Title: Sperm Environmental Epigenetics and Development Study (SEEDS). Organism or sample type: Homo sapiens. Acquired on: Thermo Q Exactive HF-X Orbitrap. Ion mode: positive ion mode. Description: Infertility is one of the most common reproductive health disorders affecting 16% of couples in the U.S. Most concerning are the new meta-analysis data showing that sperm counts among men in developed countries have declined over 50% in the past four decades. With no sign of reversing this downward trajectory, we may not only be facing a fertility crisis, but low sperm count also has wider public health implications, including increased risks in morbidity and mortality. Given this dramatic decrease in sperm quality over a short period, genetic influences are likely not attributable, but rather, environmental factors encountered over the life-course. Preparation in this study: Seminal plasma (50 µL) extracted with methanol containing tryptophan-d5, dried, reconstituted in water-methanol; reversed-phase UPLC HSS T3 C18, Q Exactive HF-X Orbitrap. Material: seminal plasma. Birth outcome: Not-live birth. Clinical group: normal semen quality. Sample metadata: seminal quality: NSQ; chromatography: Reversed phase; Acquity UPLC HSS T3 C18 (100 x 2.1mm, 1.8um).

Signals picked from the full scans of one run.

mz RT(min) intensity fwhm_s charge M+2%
91.054 12.40 5.9e6 5 - -
191.107 12.40 3.9e6 5 - -
105.070 12.40 3.8e6 5 - -
131.086 12.40 3.6e6 7 - -
439.200 12.40 2.7e6 8 - -
129.070 12.40 2.6e6 5 - -
117.070 12.40 2.6e6 11 - -
193.122 12.40 2.2e6 8 - -
119.086 12.40 2.1e6 7 - -
94.041 12.40 2.0e6 5 - -
107.049 12.40 2.0e6 5 - -
121.065 12.40 2.0e6 7 - -
159.117 12.40 1.9e6 7 - -
147.117 12.40 1.7e6 8 - -
161.133 12.40 1.6e6 10 - -
207.137 12.40 1.6e6 7 - -
93.070 12.40 1.5e6 5 - -
109.065 12.40 1.5e6 5 - -
187.148 12.40 1.5e6 7 - -
221.153 12.40 1.5e6 5 - -
235.133 12.40 1.4e6 4 - -
175.112 12.40 1.4e6 11 - -
107.086 12.40 1.4e6 7 - -
320.143 12.40 1.4e6 5 - -
209.117 12.40 1.4e6 5 - -
135.117 12.40 1.3e6 7 - -
217.122 12.40 1.3e6 5 - -
121.101 12.40 1.3e6 5 - -
133.101 12.40 1.2e6 5 - -
359.219 12.40 1.1e6 5 - -
413.180 12.40 9.8e5 5 - -
195.138 12.40 8.8e5 18 - -
165.127 12.40 8.5e5 4 - -
335.183 12.40 8.4e5 10 - -
289.293 12.44 1.6e7 6 1 -
249.110 12.47 9.3e6 4 - -
263.125 12.47 5.8e6 6 - -
181.122 12.47 3.0e6 6 - -
230.248 12.47 1.7e6 4 - -
303.232 12.49 1.8e7 4 - -
271.188 12.54 1.9e6 8 - -
277.072 12.54 9.3e5 33 - -
151.005 12.57 2.2e7 12 1 -
163.977 12.57 2.2e7 12 - -
196.003 12.57 2.2e7 16 - -
118.979 12.57 2.0e7 11 - -
134.118 12.57 1.8e7 57 - -
168.980 12.57 1.8e7 20 - -
163.988 12.57 1.3e7 114 1 2
295.227 12.57 7.6e6 6 1 -
134.997 12.57 7.1e6 17 - -
149.998 12.57 5.1e6 315 - -
357.203 12.57 5.1e6 6 - -
161.012 12.57 2.7e6 145 - -
144.981 12.57 2.6e6 154 - -
219.138 12.57 2.4e6 8 - -
121.017 12.57 1.9e6 260 - -
299.200 12.57 1.8e6 6 - -
260.001 12.57 1.1e6 217 - -
237.146 12.60 1.1e7 6 - -
215.164 12.60 1.3e6 5 - -
127.112 12.60 1.2e6 8 - -
309.203 12.60 7.5e5 10 - -
244.263 12.62 4.9e6 6 - -
277.180 12.62 4.0e6 5 - -
317.172 12.62 3.5e6 5 - -
223.167 12.62 1.0e6 6 - -
331.248 12.65 2.3e6 10 - -
353.230 12.68 1.2e7 5 1 -
249.146 12.68 2.3e6 5 - -
313.237 12.68 1.4e6 8 - -
249.182 12.70 6.0e6 9 - -
227.200 12.70 1.5e6 9 - -
227.163 12.70 7.5e5 9 - -
253.141 12.73 3.0e6 6 - -
227.127 12.73 2.6e6 6 - -
255.156 12.73 1.8e6 6 - -
143.107 12.73 1.5e6 6 - -
120.979 12.75 2.2e7 23 - -
317.172 12.75 1.1e7 6 1 -
209.154 12.78 1.9e6 8 - -
389.230 12.81 8.8e6 5 - -
244.263 12.83 5.0e6 8 - -
335.221 12.86 7.4e6 6 1 -
430.295 12.86 1.2e6 20 1 -
215.143 12.91 6.8e6 5 - -
405.195 12.91 4.0e6 11 - -
373.168 12.91 3.7e6 5 - -
281.190 12.91 3.4e6 6 - -
379.185 12.91 2.0e6 11 - -
423.168 12.91 1.5e6 9 - -
100.084 12.91 1.1e6 448 - -
103.978 12.94 1.7e6 272 - -
349.198 12.94 1.5e6 5 - -
168.980 12.99 1.8e7 16 - -
134.118 12.99 1.8e7 16 - -
391.245 13.01 4.5e6 5 - -
253.141 13.01 1.8e6 6 - -
120.979 13.07 2.4e7 20 - -
163.977 13.07 1.9e7 19 - -
168.980 13.07 1.9e7 8 - -
163.988 13.07 1.3e7 26 - -
129.030 13.07 7.9e6 72 - -
134.997 13.07 6.4e6 23 - -
283.188 13.07 6.3e6 8 - -
103.007 13.07 4.0e6 288 - -
136.004 13.07 3.3e6 271 - -
389.230 13.07 2.5e6 6 - -
243.195 13.07 2.3e6 6 - -
225.147 13.07 1.0e6 11 - -
134.118 13.09 1.9e7 8 - -
275.162 13.09 1.6e7 5 1 -
199.169 13.09 6.1e6 6 - -
111.117 13.09 6.1e6 6 - -
253.180 13.09 4.9e6 5 - -
150.016 13.09 3.5e6 277 - -
251.162 13.09 3.3e6 6 - -
197.117 13.09 2.8e6 5 - -
217.180 13.09 1.5e6 6 - -
180.028 13.09 8.6e5 290 - -
319.227 13.12 1.8e7 6 1 -
273.110 13.12 1.3e7 5 - -
149.023 13.12 3.8e6 8 - -
333.242 13.12 3.1e6 6 - -
407.211 13.12 2.4e6 6 - -
273.221 13.12 2.1e6 8 - -
163.039 13.12 2.0e6 8 - -
181.050 13.12 1.8e6 8 - -
207.136 13.12 1.7e6 6 - -
251.128 13.12 1.6e6 6 - -
337.237 13.14 1.9e7 6 1 -
351.253 13.14 1.0e6 8 - -
403.245 13.17 9.0e6 6 1 -
345.242 13.17 4.4e6 6 - -
327.232 13.17 3.3e6 6 - -
363.253 13.17 2.4e6 6 - -
355.188 13.17 1.3e6 8 - -
391.245 13.19 2.0e6 6 - -
117.989 13.19 1.2e6 261 - -
120.979 13.22 2.6e7 8 - -
151.005 13.22 2.3e7 6 - -
118.979 13.22 2.0e7 6 - -
134.118 13.22 2.0e7 6 - -
196.003 13.22 2.0e7 83 - -
99.080 13.22 1.6e7 407 - -
182.024 13.22 1.5e7 294 1 -
173.029 13.22 1.2e7 179 - -
181.038 13.22 1.1e7 273 - -
132.958 13.22 1.1e7 52 - -
177.007 13.22 6.2e6 252 - -
140.076 13.22 6.1e6 224 - -
357.203 13.22 5.9e6 9 - -
201.043 13.22 5.1e6 150 1 -
233.070 13.22 1.6e6 154 - -
185.974 13.22 1.0e6 181 - -
316.284 13.24 2.4e6 5 - -
70.980 13.24 8.4e5 305 - -
296.219 13.27 3.4e6 8 - -
228.196 13.27 2.2e6 8 - -
221.151 13.27 8.9e5 10 - -
353.230 13.30 2.0e7 6 - -
295.227 13.30 3.8e6 6 - -
256.227 13.30 3.6e6 5 - -
174.976 13.30 1.2e6 293 - -
209.154 13.32 2.5e6 5 - -
311.219 13.35 6.2e6 8 1 -
306.264 13.35 1.1e6 5 - -
251.198 13.38 1.0e6 10 - -
249.182 13.40 2.2e7 6 - -
135.117 13.40 3.7e6 6 - -
198.185 13.40 1.6e6 8 - -
269.172 13.43 2.1e6 5 - -
243.136 13.43 8.6e5 9 - -
168.980 13.46 2.1e7 39 - -
134.118 13.46 2.1e7 25 - -
118.979 13.46 1.9e7 12 - -
163.977 13.46 1.7e7 31 - -
239.127 13.46 1.1e6 8 - -
163.988 13.48 1.5e7 36 - -
135.033 13.48 3.8e6 175 - -
151.016 13.48 9.3e5 276 - -
347.125 13.51 4.4e6 5 - -
191.180 13.54 8.0e6 9 - -
223.206 13.54 5.8e6 12 - -
209.190 13.54 5.1e6 12 - -
153.128 13.54 4.5e6 6 - -
135.117 13.54 3.8e6 5 - -
149.016 13.54 8.1e5 25 - -
221.117 13.56 4.6e6 8 - -
241.177 13.59 5.3e6 5 - -
272.295 13.59 2.3e6 6 - -
209.154 13.59 1.7e6 6 - -
293.209 13.64 1.6e6 11 - -
118.979 13.66 1.7e7 8 - -
272.295 13.74 2.6e6 6 - -
325.198 13.74 1.1e6 8 - -
332.331 13.74 7.6e5 5 - -
331.188 13.77 1.2e7 5 - -
316.285 13.77 2.2e6 8 1 -
299.162 13.79 1.6e7 6 - -
